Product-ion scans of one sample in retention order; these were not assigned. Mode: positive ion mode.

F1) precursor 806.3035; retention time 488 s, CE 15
vs (> 50 %): [84.0803 86.0957 110.0708 120.0805 129.1024 136.0751 726.7074 762.9269 794.7281 802.8297]

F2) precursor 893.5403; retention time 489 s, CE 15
vs (> 50 %): [56.0448 70.0745 72.0857 129.1023 174.0160 211.8711 833.9564 842.5750 864.1872 883.5863]

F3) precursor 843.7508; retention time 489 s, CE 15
vs (> 50 %): [84.0807 120.0815 136.0749 643.3497 723.9116 761.5820 818.4755 825.8887 835.5441 837.0370]

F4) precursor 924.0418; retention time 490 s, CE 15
vs (> 50 %): [257.1361 659.2782 815.9430 821.9623 838.3646 863.4369 878.2314 903.9028 917.4321 918.3640]

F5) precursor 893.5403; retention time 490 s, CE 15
vs (> 50 %): [84.0814 120.0806 136.0761 810.0416 859.9962 875.5029 876.2794 881.9614 890.5183 893.5430]

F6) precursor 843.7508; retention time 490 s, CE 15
vs (> 50 %): [86.0964 120.0799 129.1008 136.0749 749.3994 753.8670 755.5776 761.2005 830.1917 842.2292]

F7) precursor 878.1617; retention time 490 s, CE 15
vs (> 50 %): [120.0811 676.8943 745.3403 794.5769 827.0073 854.8873 862.1475 867.0416 870.7745 878.1575]

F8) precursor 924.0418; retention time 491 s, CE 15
vs (> 50 %): [86.0962 120.0805 136.0749 843.1079 851.0820 868.7570 886.6320 889.9257 918.2001 922.5013]

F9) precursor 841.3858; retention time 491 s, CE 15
vs (> 50 %): [65.9383 72.0180 86.0965 129.1015 143.1810 737.7922 805.8386 806.5144 823.2096 833.1584]

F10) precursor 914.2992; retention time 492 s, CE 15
s (15–50 %): [792.9594]
vs (> 50 %): [86.0958 125.8919 723.7158 835.7410 839.0002 866.3984 888.1252 894.7739 914.3073]

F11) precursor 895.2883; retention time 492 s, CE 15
vs (> 50 %): [86.0961 129.1023 776.4410 794.8914 833.9435 838.4443 847.4341 885.3929 889.0284 892.0027]

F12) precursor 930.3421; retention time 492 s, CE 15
vs (> 50 %): [129.1029 757.3484 772.8640 846.7927 893.3021 901.5896 926.7209 927.3538 927.4171 928.6819]

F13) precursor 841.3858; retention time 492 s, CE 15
vs (> 50 %): [84.0809 86.0958 120.0801 129.1015 136.0751 196.9456 816.3287 823.4348 830.3900 831.3893]

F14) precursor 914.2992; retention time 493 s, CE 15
vs (> 50 %): [120.0809 822.0258 824.6030 838.3423 856.1615 859.3626 869.4988 886.9719 893.5150 905.5723]

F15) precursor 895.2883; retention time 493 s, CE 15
vs (> 50 %): [86.0958 120.0811 129.1021 347.1029 758.3519 834.3556 835.0357 862.9472 885.2794 887.5148]

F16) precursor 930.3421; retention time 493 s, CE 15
vs (> 50 %): [86.0962 120.0814 129.1027 807.0110 850.6693 856.8878 858.0619 860.4899 912.9357 914.0778]

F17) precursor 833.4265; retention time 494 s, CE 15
vs (> 50 %): [51.9960 52.8945 59.0749 86.0416 96.9719 701.6115 750.0093 769.3616 793.7550 811.3828]

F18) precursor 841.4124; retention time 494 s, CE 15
s (15–50 %): [136.0755]
vs (> 50 %): [84.0816 86.0967 120.0799 129.1022 290.8192 791.4677 792.9816 795.8907 816.4387]

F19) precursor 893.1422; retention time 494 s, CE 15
s (15–50 %): [129.1024 784.4843 831.4688 880.8954 881.5875]
vs (> 50 %): [120.0807 153.9685 846.2839 869.7078 889.0405]

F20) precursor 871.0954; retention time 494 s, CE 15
vs (> 50 %): [86.0960 129.1021 817.7503 820.6140 836.6465 839.0900 850.3477 864.8936 866.4420 866.5051]

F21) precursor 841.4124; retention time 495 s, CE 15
vs (> 50 %): [84.0800 120.0803 129.1015 737.1765 766.5335 807.5250 816.4431 817.3313 823.0883 830.8788]

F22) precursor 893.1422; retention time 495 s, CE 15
vs (> 50 %): [84.0809 120.0802 125.9437 129.1034 301.8176 807.2515 859.5790 881.5356 890.7236 891.5237]

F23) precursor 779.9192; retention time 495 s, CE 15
vs (> 50 %): [70.0650 84.0813 86.0959 120.0804 129.1030 136.0755 293.9570 694.8751 752.0332 765.5464]

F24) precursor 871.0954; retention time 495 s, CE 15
vs (> 50 %): [120.0816 136.0754 731.0210 754.3790 790.5677 796.7925 819.5087 839.3489 860.6245 868.6953]

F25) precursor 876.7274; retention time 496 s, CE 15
vs (> 50 %): [77.0746 127.0607 141.0046 145.0669 212.0032 342.6562 788.9333 827.9017 835.9713 864.9445]

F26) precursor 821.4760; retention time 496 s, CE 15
vs (> 50 %): [77.0972 86.0966 120.0816 129.1017 136.0758 633.8320 745.9203 786.0129 794.0688 814.8546]

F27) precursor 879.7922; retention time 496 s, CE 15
vs (> 50 %): [86.0963 120.0809 129.1015 738.2957 759.1383 785.6202 821.6398 859.9341 872.9754 877.8524]

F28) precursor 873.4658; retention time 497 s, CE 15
s (15–50 %): [718.8459]
vs (> 50 %): [73.9368 120.0808 777.5165 819.9845 830.1198 836.6585 853.5000 867.7295 873.4724]

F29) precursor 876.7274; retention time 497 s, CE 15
vs (> 50 %): [86.0964 120.0808 129.1021 751.1732 780.2184 792.1464 822.8623 836.0504 846.5541 868.6878]

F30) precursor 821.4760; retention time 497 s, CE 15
vs (> 50 %): [110.0709 120.0810 129.1020 136.0755 683.4745 705.0107 734.4330 739.8502 788.9144 804.4063]

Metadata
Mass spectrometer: Waters SYNAPT G2-S
